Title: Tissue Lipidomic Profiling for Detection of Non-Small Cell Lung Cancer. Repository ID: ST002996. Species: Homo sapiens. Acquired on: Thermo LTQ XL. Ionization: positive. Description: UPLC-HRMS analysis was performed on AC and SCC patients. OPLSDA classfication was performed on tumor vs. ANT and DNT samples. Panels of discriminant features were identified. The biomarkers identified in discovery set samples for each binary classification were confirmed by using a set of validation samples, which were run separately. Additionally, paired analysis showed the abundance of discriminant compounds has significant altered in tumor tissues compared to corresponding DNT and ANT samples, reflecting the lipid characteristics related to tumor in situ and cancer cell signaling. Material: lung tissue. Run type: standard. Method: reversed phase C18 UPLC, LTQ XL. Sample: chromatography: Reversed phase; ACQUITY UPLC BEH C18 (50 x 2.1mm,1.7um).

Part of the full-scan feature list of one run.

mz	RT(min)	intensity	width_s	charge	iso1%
520.4916	9.23	4.7e3	26	-	-
236.1109	9.23	4.5e3	14	-	-
53.9923	9.23	3.9e3	14	-	-
59.8366	9.23	3.7e3	14	-	-
59.8351	9.23	3.7e3	19	-	-
141.1545	9.23	3.7e3	40	-	-
191.0528	9.23	3.4e3	21	-	-
680.4747	9.23	3.2e3	38	-	-
611.6029	9.23	3.2e3	19	-	-
282.1219	9.23	2.9e3	26	-	-
283.9304	9.23	2.6e3	33	-	-
318.2976	9.23	2.4e3	67	-	-
189.3751	9.23	2.2e3	28	-	-
278.6529	9.23	2.1e3	16	-	-
538.5372	9.27	2.6e4	21	1	33
538.4920	9.27	1.8e4	26	1	36
538.4814	9.27	1.3e4	12	-	-
538.5590	9.27	1.2e4	19	-	-
199.2349	9.27	9.7e3	23	-	-
116.0694	9.27	7.1e3	102	-	-
146.1638	9.27	6.4e3	45	-	-
205.1166	9.27	6.3e3	30	-	-
152.0705	9.27	6.2e3	31	-	-
564.5198	9.27	5.5e3	14	-	-
538.5647	9.27	5.1e3	19	-	-
374.3424	9.27	5.0e3	34	-	-
431.4078	9.27	4.7e3	36	-	-
538.6085	9.27	3.9e3	16	-	-
638.5475	9.27	3.7e3	16	-	-
244.1890	9.27	3.7e3	33	-	-
608.4773	9.27	3.5e3	14	-	-
166.1060	9.27	3.3e3	23	-	-
88.5487	9.27	3.3e3	26	-	-
250.1741	9.27	3.1e3	33	-	-
273.2516	9.27	3.0e3	21	-	-
189.3529	9.27	2.8e3	31	-	-
189.3555	9.27	2.2e3	40	-	-
197.3326	9.31	1.4e4	12	-	-
161.0700	9.31	4.8e3	19	-	-
330.3341	9.31	4.7e3	53	-	-
